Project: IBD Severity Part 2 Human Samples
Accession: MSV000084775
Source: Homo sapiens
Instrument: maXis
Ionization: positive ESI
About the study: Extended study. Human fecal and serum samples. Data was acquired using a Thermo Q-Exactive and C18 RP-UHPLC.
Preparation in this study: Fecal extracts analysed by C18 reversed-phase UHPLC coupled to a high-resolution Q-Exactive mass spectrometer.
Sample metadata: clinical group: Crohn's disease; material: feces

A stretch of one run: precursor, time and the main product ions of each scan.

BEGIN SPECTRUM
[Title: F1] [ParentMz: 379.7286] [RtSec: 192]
69.071 -> I=16
86.097 -> I=100
91.054 -> I=18
104.051 -> I=13
120.080 -> I=30
129.102 -> I=27
132.102 -> I=42
133.098 -> I=13
136.075 -> I=23
138.064 -> I=27
152.071 -> I=15
166.087 -> I=18
184.070 -> I=34
187.141 -> I=24
215.140 -> I=19
217.138 -> I=20
221.128 -> I=19
241.131 -> I=39
244.164 -> I=23
286.148 -> I=28
336.153 -> I=17
370.178 -> I=19
END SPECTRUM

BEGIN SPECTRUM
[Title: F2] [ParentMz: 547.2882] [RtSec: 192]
136.075 -> I=100
137.080 -> I=18
171.111 -> I=14
226.155 -> I=21
229.158 -> I=20
233.092 -> I=33
233.128 -> I=15
244.166 -> I=99
245.172 -> I=16
251.102 -> I=62
279.097 -> I=94
357.715 -> I=35
358.217 -> I=16
380.142 -> I=33
399.231 -> I=22
408.237 -> I=25
408.739 -> I=17
454.302 -> I=38
455.304 -> I=13
456.744 -> I=15
471.257 -> I=20
538.281 -> I=19
END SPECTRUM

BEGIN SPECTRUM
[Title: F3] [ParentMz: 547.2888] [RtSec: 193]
120.080 -> I=10
136.075 -> I=31
217.081 -> I=5
229.153 -> I=9
244.169 -> I=20
251.102 -> I=11
261.127 -> I=5
279.097 -> I=35
280.098 -> I=5
309.192 -> I=5
357.712 -> I=9
358.179 -> I=5
358.217 -> I=7
380.145 -> I=7
454.304 -> I=15
455.300 -> I=9
471.260 -> I=5
535.761 -> I=100
536.262 -> I=61
536.767 -> I=13
538.277 -> I=7
547.285 -> I=6
END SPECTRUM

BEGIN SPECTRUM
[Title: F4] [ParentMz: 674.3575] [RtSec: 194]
70.067 -> I=3
213.089 -> I=2
230.113 -> I=100
231.115 -> I=14
279.134 -> I=5
328.187 -> I=3
329.187 -> I=3
330.179 -> I=3
398.275 -> I=3
539.324 -> I=4
671.298 -> I=2
674.349 -> I=3
END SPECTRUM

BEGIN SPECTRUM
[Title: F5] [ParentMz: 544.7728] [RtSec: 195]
86.096 -> I=5
120.077 -> I=3
213.156 -> I=4
215.139 -> I=33
216.142 -> I=7
229.154 -> I=12
251.107 -> I=3
279.100 -> I=6
316.186 -> I=9
329.148 -> I=3
358.167 -> I=3
361.065 -> I=4
397.222 -> I=4
430.337 -> I=4
457.209 -> I=4
485.058 -> I=5
524.350 -> I=4
535.761 -> I=100
536.117 -> I=3
536.262 -> I=64
536.762 -> I=13
537.263 -> I=7
END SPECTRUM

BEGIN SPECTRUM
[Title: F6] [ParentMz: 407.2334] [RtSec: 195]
83.060 -> I=17
84.044 -> I=12
86.096 -> I=76
91.053 -> I=11
120.081 -> I=100
121.081 -> I=16
129.067 -> I=14
136.050 -> I=27
141.067 -> I=15
164.045 -> I=22
164.081 -> I=30
166.061 -> I=35
166.089 -> I=17
182.057 -> I=18
192.075 -> I=26
194.093 -> I=40
196.143 -> I=41
197.132 -> I=18
197.148 -> I=15
198.137 -> I=14
210.087 -> I=55
214.154 -> I=16
END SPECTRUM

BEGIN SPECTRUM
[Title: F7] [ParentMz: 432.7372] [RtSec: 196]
70.065 -> I=3
72.080 -> I=8
86.096 -> I=5
87.056 -> I=3
112.087 -> I=4
120.081 -> I=10
127.086 -> I=9
132.101 -> I=4
142.086 -> I=12
169.095 -> I=6
170.082 -> I=5
173.127 -> I=3
187.107 -> I=100
188.110 -> I=12
200.134 -> I=3
215.103 -> I=6
216.099 -> I=4
241.129 -> I=7
279.167 -> I=3
338.144 -> I=4
372.199 -> I=7
418.244 -> I=3
END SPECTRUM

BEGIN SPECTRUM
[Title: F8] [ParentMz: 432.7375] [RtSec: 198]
70.064 -> I=5
72.081 -> I=11
86.095 -> I=12
112.084 -> I=4
120.080 -> I=16
127.087 -> I=8
141.101 -> I=5
142.085 -> I=11
169.095 -> I=6
170.085 -> I=4
185.165 -> I=4
187.107 -> I=100
188.110 -> I=10
201.121 -> I=4
215.101 -> I=5
216.100 -> I=4
228.134 -> I=5
245.122 -> I=4
355.174 -> I=5
372.201 -> I=5
397.095 -> I=5
418.247 -> I=7
END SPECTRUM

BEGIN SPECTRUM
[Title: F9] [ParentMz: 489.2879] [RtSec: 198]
70.065 -> I=17
86.095 -> I=14
110.071 -> I=72
129.102 -> I=13
130.065 -> I=15
147.115 -> I=13
159.090 -> I=16
199.182 -> I=11
223.155 -> I=100
226.155 -> I=13
227.172 -> I=11
244.165 -> I=72
251.150 -> I=59
256.145 -> I=15
284.141 -> I=13
331.198 -> I=28
346.222 -> I=44
364.234 -> I=45
365.235 -> I=15
371.174 -> I=26
484.254 -> I=13
489.284 -> I=61
END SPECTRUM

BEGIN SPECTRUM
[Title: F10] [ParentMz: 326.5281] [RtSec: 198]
70.066 -> I=54
86.095 -> I=11
110.070 -> I=75
129.102 -> I=28
130.066 -> I=41
130.085 -> I=30
132.081 -> I=14
138.065 -> I=9
147.113 -> I=26
157.096 -> I=22
159.091 -> I=77
170.058 -> I=12
178.133 -> I=42
185.092 -> I=11
223.156 -> I=100
224.161 -> I=10
226.154 -> I=11
244.166 -> I=42
245.166 -> I=15
251.152 -> I=41
252.155 -> I=9
301.196 -> I=10
END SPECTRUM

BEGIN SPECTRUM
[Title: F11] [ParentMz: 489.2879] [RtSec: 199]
70.066 -> I=19
84.079 -> I=20
86.095 -> I=16
110.071 -> I=70
138.067 -> I=19
147.112 -> I=19
159.092 -> I=11
223.154 -> I=100
224.158 -> I=20
226.157 -> I=22
229.155 -> I=24
244.165 -> I=68
245.168 -> I=19
251.151 -> I=79
252.150 -> I=15
263.140 -> I=17
331.193 -> I=29
346.226 -> I=32
364.231 -> I=42
365.235 -> I=11
371.176 -> I=13
489.283 -> I=86
END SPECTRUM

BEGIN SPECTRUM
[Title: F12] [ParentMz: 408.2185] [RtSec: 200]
70.065 -> I=8
84.079 -> I=23
86.096 -> I=40
102.052 -> I=7
110.068 -> I=20
119.048 -> I=11
120.080 -> I=46
129.102 -> I=27
136.049 -> I=18
136.075 -> I=100
137.077 -> I=8
164.045 -> I=20
166.061 -> I=8
166.084 -> I=13
192.075 -> I=22
197.127 -> I=11
210.087 -> I=16
215.138 -> I=13
229.157 -> I=12
273.135 -> I=9
301.130 -> I=12
406.165 -> I=24
END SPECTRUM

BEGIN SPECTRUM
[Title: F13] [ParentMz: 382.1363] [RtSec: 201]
86.096 -> I=19
90.091 -> I=8
103.055 -> I=4
113.111 -> I=5
120.081 -> I=53
121.084 -> I=4
132.101 -> I=4
136.075 -> I=4
152.059 -> I=8
153.070 -> I=32
154.071 -> I=4
161.070 -> I=4
169.062 -> I=4
171.077 -> I=4
176.107 -> I=19
181.064 -> I=11
186.091 -> I=5
198.063 -> I=5
213.091 -> I=100
214.094 -> I=17
215.099 -> I=4
227.125 -> I=4
END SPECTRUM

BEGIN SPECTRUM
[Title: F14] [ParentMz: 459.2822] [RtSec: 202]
70.065 -> I=25
84.081 -> I=14
86.096 -> I=20
127.086 -> I=6
129.102 -> I=9
136.078 -> I=28
143.116 -> I=12
146.128 -> I=6
187.108 -> I=6
200.139 -> I=13
215.138 -> I=100
216.146 -> I=16
217.133 -> I=6
228.136 -> I=7
229.114 -> I=13
231.173 -> I=13
247.148 -> I=9
257.161 -> I=6
419.266 -> I=7
427.266 -> I=8
428.267 -> I=6
447.258 -> I=6
END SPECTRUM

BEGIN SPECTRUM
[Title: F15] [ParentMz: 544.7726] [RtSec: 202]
128.073 -> I=2
136.076 -> I=3
200.141 -> I=4
215.139 -> I=7
227.176 -> I=3
229.156 -> I=10
278.116 -> I=6
285.155 -> I=3
377.179 -> I=2
430.329 -> I=9
535.760 -> I=100
536.262 -> I=47
536.762 -> I=18
537.271 -> I=5
END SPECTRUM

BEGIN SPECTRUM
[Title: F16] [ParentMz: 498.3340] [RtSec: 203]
70.065 -> I=25
72.081 -> I=6
86.095 -> I=10
110.069 -> I=5
120.080 -> I=7
129.100 -> I=7
132.050 -> I=3
136.075 -> I=5
143.118 -> I=18
155.116 -> I=4
169.133 -> I=7
171.113 -> I=31
173.130 -> I=5
178.056 -> I=5
207.113 -> I=5
215.147 -> I=6
227.176 -> I=5
229.154 -> I=100
230.156 -> I=25
234.115 -> I=3
256.100 -> I=6
382.196 -> I=4
END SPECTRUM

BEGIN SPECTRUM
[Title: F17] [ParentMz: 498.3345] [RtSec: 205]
70.065 -> I=21
72.078 -> I=5
74.061 -> I=5
84.045 -> I=4
86.095 -> I=12
129.099 -> I=5
132.102 -> I=4
143.118 -> I=34
169.097 -> I=5
171.111 -> I=34
172.113 -> I=4
173.128 -> I=5
187.106 -> I=9
199.181 -> I=5
215.104 -> I=6
215.140 -> I=10
229.154 -> I=100
230.161 -> I=13
235.112 -> I=5
256.150 -> I=5
271.184 -> I=5
383.263 -> I=5
END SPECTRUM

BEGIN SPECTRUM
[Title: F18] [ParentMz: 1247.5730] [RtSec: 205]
204.087 -> I=87
292.100 -> I=38
366.143 -> I=50
657.236 -> I=41
799.358 -> I=42
975.981 -> I=41
986.451 -> I=100
987.456 -> I=65
END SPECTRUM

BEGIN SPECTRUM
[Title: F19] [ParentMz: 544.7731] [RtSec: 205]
70.065 -> I=4
86.096 -> I=6
173.092 -> I=6
201.087 -> I=13
215.138 -> I=4
229.154 -> I=100
230.158 -> I=14
314.170 -> I=5
342.234 -> I=5
457.204 -> I=4
457.700 -> I=2
535.761 -> I=20
536.262 -> I=12
536.763 -> I=6
542.314 -> I=4
544.766 -> I=5
END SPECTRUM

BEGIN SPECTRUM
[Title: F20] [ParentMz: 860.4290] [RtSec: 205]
215.136 -> I=6
229.154 -> I=6
284.129 -> I=6
302.171 -> I=9
315.147 -> I=6
333.157 -> I=14
355.159 -> I=19
356.171 -> I=12
456.220 -> I=6
541.233 -> I=7
542.329 -> I=6
543.250 -> I=6
559.250 -> I=100
560.253 -> I=42
638.310 -> I=6
656.330 -> I=16
657.322 -> I=11
660.296 -> I=30
661.301 -> I=6
842.415 -> I=6
843.381 -> I=6
844.422 -> I=6
END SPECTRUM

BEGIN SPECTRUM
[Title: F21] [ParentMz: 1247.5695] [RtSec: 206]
204.086 -> I=4
274.091 -> I=3
366.154 -> I=3
857.357 -> I=3
986.438 -> I=14
987.446 -> I=5
1126.749 -> I=2
1247.555 -> I=100
END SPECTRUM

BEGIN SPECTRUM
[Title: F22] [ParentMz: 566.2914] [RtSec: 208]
70.062 -> I=11
86.096 -> I=37
104.051 -> I=17
110.070 -> I=11
120.080 -> I=100
121.084 -> I=13
143.116 -> I=19
156.075 -> I=20
171.114 -> I=25
205.096 -> I=11
213.099 -> I=54
214.156 -> I=13
312.166 -> I=29
313.170 -> I=15
317.163 -> I=13
343.198 -> I=59
375.204 -> I=19
411.235 -> I=12
481.228 -> I=17
481.727 -> I=16
539.289 -> I=20
564.298 -> I=53
END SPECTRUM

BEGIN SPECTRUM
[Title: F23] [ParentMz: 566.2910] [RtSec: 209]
86.096 -> I=62
104.052 -> I=14
120.081 -> I=100
121.084 -> I=16
143.117 -> I=13
147.076 -> I=11
156.075 -> I=38
171.113 -> I=26
177.100 -> I=17
213.097 -> I=59
242.146 -> I=12
244.128 -> I=40
262.117 -> I=16
312.166 -> I=55
318.184 -> I=14
375.204 -> I=17
386.146 -> I=14
411.233 -> I=19
430.244 -> I=13
481.235 -> I=21
481.728 -> I=11
564.333 -> I=20
END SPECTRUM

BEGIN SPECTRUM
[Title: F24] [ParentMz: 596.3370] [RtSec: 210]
110.071 -> I=97
120.081 -> I=18
129.101 -> I=29
223.153 -> I=82
224.155 -> I=26
226.154 -> I=77
227.162 -> I=25
229.120 -> I=17
229.155 -> I=19
235.108 -> I=21
251.153 -> I=100
346.224 -> I=55
354.165 -> I=17
357.176 -> I=20
364.232 -> I=72
371.174 -> I=18
458.263 -> I=95
537.790 -> I=26
538.293 -> I=43
545.302 -> I=48
565.277 -> I=20
576.384 -> I=22
END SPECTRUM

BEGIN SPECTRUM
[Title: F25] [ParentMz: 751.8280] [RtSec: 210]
187.144 -> I=50
215.140 -> I=100
216.141 -> I=15
245.114 -> I=46
248.139 -> I=12
316.186 -> I=96
317.188 -> I=16
332.147 -> I=10
585.226 -> I=29
585.721 -> I=11
594.227 -> I=37
594.731 -> I=25
595.230 -> I=16
635.747 -> I=17
636.245 -> I=12
644.755 -> I=36
645.251 -> I=29
645.761 -> I=10
742.814 -> I=19
743.315 -> I=16
743.813 -> I=10
751.819 -> I=50
END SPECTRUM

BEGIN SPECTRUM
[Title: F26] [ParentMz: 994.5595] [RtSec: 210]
671.326 -> I=5
768.378 -> I=100
769.383 -> I=39
770.382 -> I=9
994.546 -> I=57
END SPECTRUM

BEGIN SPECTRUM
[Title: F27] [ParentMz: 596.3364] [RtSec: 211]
110.071 -> I=26
120.081 -> I=7
129.101 -> I=6
138.064 -> I=7
187.142 -> I=8
215.138 -> I=6
223.154 -> I=40
226.155 -> I=28
235.111 -> I=6
251.151 -> I=46
252.151 -> I=16
339.170 -> I=9
346.222 -> I=20
357.179 -> I=12
361.209 -> I=7
364.237 -> I=38
373.240 -> I=7
458.264 -> I=27
545.293 -> I=9
576.386 -> I=19
594.399 -> I=10
596.328 -> I=100
END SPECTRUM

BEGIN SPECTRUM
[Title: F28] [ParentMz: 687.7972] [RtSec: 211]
120.080 -> I=18
187.144 -> I=62
215.139 -> I=100
216.138 -> I=11
245.112 -> I=39
246.118 -> I=8
262.120 -> I=10
271.165 -> I=7
272.161 -> I=10
316.188 -> I=62
317.186 -> I=8
357.184 -> I=8
456.247 -> I=26
457.247 -> I=7
486.236 -> I=14
557.304 -> I=10
572.217 -> I=9
580.723 -> I=12
581.215 -> I=9
585.297 -> I=12
678.786 -> I=13
679.289 -> I=14
END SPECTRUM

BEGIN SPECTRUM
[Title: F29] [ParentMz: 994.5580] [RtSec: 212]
671.326 -> I=5
768.378 -> I=100
769.381 -> I=40
770.385 -> I=10
771.382 -> I=2
994.546 -> I=47
END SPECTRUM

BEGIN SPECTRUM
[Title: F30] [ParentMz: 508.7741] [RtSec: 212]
70.064 -> I=9
86.096 -> I=31
120.080 -> I=14
199.181 -> I=67
205.096 -> I=11
215.140 -> I=9
227.176 -> I=36
229.156 -> I=9
243.132 -> I=11
255.114 -> I=11
277.116 -> I=10
283.108 -> I=25
301.119 -> I=57
302.123 -> I=12
303.172 -> I=15
347.159 -> I=10
395.682 -> I=100
396.183 -> I=46
396.684 -> I=10
454.177 -> I=9
488.301 -> I=9
507.260 -> I=9
END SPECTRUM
